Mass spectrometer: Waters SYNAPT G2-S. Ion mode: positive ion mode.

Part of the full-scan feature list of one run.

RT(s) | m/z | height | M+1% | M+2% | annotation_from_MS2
406 | 393.223 | 2.5e3 | - | - |
406 | 173.132 | 2.4e3 | - | - |
406 | 309.166 | 2.0e3 | - | - |
411 | 465.210 | 7.1e4 | - | - |
411 | 591.311 | 3.3e4 | - | - |
411 | 518.293 | 2.9e4 | 27 | - |
411 | 219.174 | 1.8e4 | - | - |
411 | 257.156 | 1.2e4 | - | - |
411 | 197.080 | 1.2e4 | - | - |
411 | 229.125 | 1.1e4 | - | - |
411 | 453.171 | 1.0e4 | - | - |
411 | 237.148 | 9.4e3 | - | - |
411 | 358.281 | 9.2e3 | - | - |
411 | 355.171 | 6.4e3 | - | - |
411 | 161.132 | 4.9e3 | - | - |
411 | 435.197 | 4.7e3 | - | - |
411 | 384.273 | 4.6e3 | - | - |
411 | 169.103 | 3.8e3 | - | - |
411 | 175.148 | 2.2e3 | - | - |
414 | 441.207 | 5.3e4 | 19 | - |
414 | 316.247 | 2.7e4 | - | - |
414 | 328.247 | 2.6e4 | - | - |
414 | 485.233 | 1.0e4 | - | - |
414 | 265.177 | 6.9e3 | - | - |
414 | 369.151 | 6.0e3 | - | - |
414 | 189.163 | 5.1e3 | - | - |
414 | 207.174 | 4.3e3 | - | - |
414 | 300.158 | 3.1e3 | - | - |
414 | 365.192 | 2.9e3 | - | - |
414 | 463.193 | 2.8e3 | - | - |
414 | 353.229 | 2.6e3 | - | - |
414 | 391.207 | 2.6e3 | - | - |
418 | 414.298 | 3.8e4 | 28 | - |
418 | 251.127 | 3.4e4 | 19 | - |
418 | 340.247 | 1.8e4 | - | - |
418 | 432.309 | 5.6e3 | - | - |
418 | 651.368 | 4.2e3 | - | - |
418 | 399.324 | 3.4e3 | - | - |
418 | 455.223 | 2.5e3 | - | - |
423 | 255.210 | 2.6e4 | - | - |
423 | 437.212 | 2.1e4 | - | - |
423 | 413.177 | 1.5e4 | - | - |
423 | 479.223 | 1.3e4 | - | - |
423 | 589.295 | 5.3e3 | - | - |
423 | 203.179 | 3.6e3 | - | - |
423 | 523.248 | 3.0e3 | - | - |
423 | 383.293 | 2.4e3 | - | - |
427 | 353.246 | 1.2e5 | - | - | C24H33O2+
427 | 371.257 | 4.5e4 | - | - |
427 | 389.267 | 4.2e4 | - | - |
427 | 511.249 | 4.5e3 | - | - |
427 | 395.166 | 4.0e3 | - | - |
427 | 377.228 | 2.1e3 | - | - |
431 | 250.177 | 8.8e3 | - | - |
431 | 631.342 | 7.4e3 | - | - |
431 | 397.308 | 2.9e3 | - | - |
431 | 467.222 | 2.0e3 | - | - |
435 | 342.263 | 4.3e4 | 22 | - |
435 | 357.278 | 2.1e4 | 25 | - | C24H37O2+
435 | 443.223 | 1.9e4 | - | - |
435 | 591.311 | 1.7e4 | - | - |
435 | 261.146 | 9.1e3 | - | - |
440 | 513.265 | 2.9e4 | - | - |
440 | 288.289 | 2.3e4 | - | - |
440 | 279.231 | 8.0e3 | - | - |
440 | 635.374 | 4.3e3 | 43 | - |
440 | 455.261 | 3.0e3 | - | - |
440 | 337.235 | 3.0e3 | - | - |
443 | 383.329 | 3.3e3 | - | - |
443 | 469.239 | 2.5e3 | - | - |
443 | 271.187 | 2.3e3 | - | - |
447 | 419.202 | 4.2e3 | - | - |
447 | 359.181 | 2.9e3 | - | - |
452 | 237.148 | 1.2e4 | - | - | C14H21O3+
452 | 405.223 | 2.8e3 | - | - |
455 | 449.249 | 4.8e3 | 19 | - |
455 | 493.274 | 2.7e3 | 35 | - |
463 | 350.253 | 2.4e3 | 29 | - |
471 | 316.321 | 3.7e4 | - | - |
475 | 258.279 | 8.8e3 | - | - |
480 | 337.234 | 3.7e3 | - | - |
483 | 337.104 | 6.9e3 | - | - |
483 | 307.187 | 4.8e3 | 16 | - |
491 | 359.239 | 3.7e4 | 18 | - |
491 | 115.964 | 2.0e3 | - | - |
496 | 332.331 | 1.1e4 | 23 | - |
496 | 241.177 | 5.8e3 | - | - |
508 | 289.153 | 4.1e3 | - | - |
508 | 680.392 | 1.8e3 | 71 | - |
516 | 360.361 | 5.2e3 | - | - |
516 | 335.219 | 2.5e3 | - | - |
516 | 100.957 | 2.3e3 | - | - |
519 | 365.134 | 5.0e4 | 21 | - |
519 | 381.107 | 4.4e3 | - | - |
519 | 139.988 | 3.6e3 | - | - |
524 | 361.234 | 9.6e4 | - | - |
524 | 335.125 | 9.3e4 | - | - |
524 | 351.099 | 3.3e4 | - | - |
524 | 317.208 | 8.0e3 | - | - |
524 | 271.154 | 3.2e3 | - | - |
524 | 595.345 | 2.8e3 | - | - |
524 | 313.234 | 2.1e3 | - | - |
528 | 301.140 | 1.6e4 | - | - |
528 | 149.024 | 2.4e3 | - | - |
528 | 277.213 | 2.3e3 | - | - |
531 | 480.344 | 3.3e5 | - | - |
531 | 504.341 | 1.2e5 | - | - |
531 | 683.404 | 3.1e3 | - | - |
539 | 508.374 | 7.0e5 | 25 | - |
539 | 530.356 | 1.6e5 | 26 | 4 |
539 | 506.358 | 2.3e4 | 26 | - |
539 | 104.107 | 1.9e4 | - | - |
539 | 598.343 | 5.7e3 | - | - |
539 | 528.339 | 4.6e3 | - | - |
539 | 283.224 | 2.8e3 | - | - |
544 | 463.300 | 4.7e3 | - | - |
544 | 313.213 | 4.1e3 | - | - |
544 | 488.306 | 2.5e3 | - | - |
544 | 327.250 | 2.2e3 | - | - |
548 | 534.388 | 2.3e4 | - | - |
548 | 350.265 | 9.7e3 | - | - |
548 | 331.224 | 3.4e3 | - | - |
548 | 282.278 | 3.0e3 | - | - |
548 | 366.239 | 2.3e3 | - | - |
553 | 309.202 | 2.1e3 | - | - |
556 | 297.239 | 2.1e4 | 16 | - |
556 | 341.265 | 9.1e3 | 18 | - |
556 | 228.232 | 3.6e3 | - | - |
560 | 473.342 | 5.3e3 | - | - |
565 | 385.290 | 3.3e3 | - | - |
565 | 429.317 | 2.0e3 | - | - |
568 | 466.327 | 2.2e5 | - | - | C23H48NO6P [M+H]+
568 | 508.373 | 2.6e4 | - | - |
568 | 489.312 | 2.0e4 | - | - |
568 | 530.355 | 1.1e4 | - | - |
568 | 403.243 | 2.6e3 | - | - |
573 | 311.255 | 4.6e4 | 19 | - |
573 | 510.389 | 2.6e4 | - | - |
573 | 355.281 | 1.7e4 | 20 | - |
573 | 532.371 | 1.6e4 | - | - |
573 | 427.244 | 4.3e3 | - | - |
573 | 104.107 | 3.6e3 | - | - |
573 | 443.333 | 3.5e3 | - | - |
573 | 399.306 | 3.4e3 | 22 | - |
573 | 327.229 | 3.2e3 | - | - |
573 | 144.102 | 2.6e3 | - | - |
573 | 373.231 | 2.3e3 | - | - |
573 | 443.216 | 2.2e3 | - | - |
576 | 337.234 | 5.6e4 | - | - |
576 | 256.263 | 8.1e3 | - | - |
576 | 170.096 | 6.7e3 | - | - |
576 | 339.246 | 2.7e3 | - | - |
581 | 558.387 | 3.3e4 | 31 | - |
581 | 574.360 | 6.4e3 | - | - |
581 | 282.279 | 5.1e3 | - | - |
581 | 413.265 | 4.5e3 | 26 | - |
581 | 166.084 | 3.9e3 | - | - |
581 | 301.075 | 3.2e3 | 19 | - |
581 | 499.314 | 2.8e3 | - | - |
581 | 140.068 | 2.5e3 | - | - |
581 | 279.093 | 2.3e3 | - | - |
581 | 429.257 | 1.9e3 | - | - |
581 | 261.109 | 1.9e3 | - | - |
585 | 357.203 | 2.9e3 | - | - |
585 | 282.221 | 2.1e3 | - | - |
585 | 171.149 | 2.0e3 | - | - |
588 | 325.271 | 2.6e4 | - | - |
588 | 184.889 | 2.3e3 | - | - |
596 | 457.349 | 1.9e4 | - | - |
596 | 413.322 | 1.9e4 | - | - |
596 | 550.626 | 1.5e4 | - | - |
596 | 369.297 | 1.1e4 | - | - |
596 | 311.125 | 5.0e3 | 15 | - |
596 | 549.409 | 2.3e3 | - | - |
613 | 385.233 | 2.7e3 | - | - |
616 | 427.337 | 7.4e3 | - | - |
616 | 471.364 | 6.2e3 | - | - |
616 | 383.312 | 4.9e3 | - | - |
629 | 217.104 | 5.9e3 | 13 | - |
629 | 524.356 | 2.3e3 | - | - |
633 | 705.510 | 2.5e3 | - | - |
637 | 413.264 | 2.6e4 | 24 | - |
637 | 429.239 | 1.6e4 | 25 | - |
637 | 393.296 | 9.7e3 | - | - |
644 | 173.078 | 7.1e3 | 7 | - |
644 | 229.141 | 6.0e3 | - | - |
644 | 215.125 | 3.7e3 | - | - |
644 | 553.377 | 2.1e3 | - | - |
653 | 338.341 | 4.5e3 | - | - |
657 | 317.120 | 2.0e3 | 21 | - |
666 | 441.295 | 4.0e3 | 30 | - |
666 | 457.269 | 3.0e3 | 26 | - |
681 | 125.082 | 2.9e3 | - | - |
705 | 684.200 | 3.6e3 | 67 | 52 |
705 | 705.129 | 2.0e3 | 66 | 65 |
709 | 610.181 | 1.4e4 | 51 | 41 |
709 | 631.111 | 3.2e3 | 60 | - |
709 | 357.146 | 1.8e3 | 19 | - |
741 | 701.406 | 3.4e3 | - | - |
756 | 273.167 | 3.0e3 | - | - |
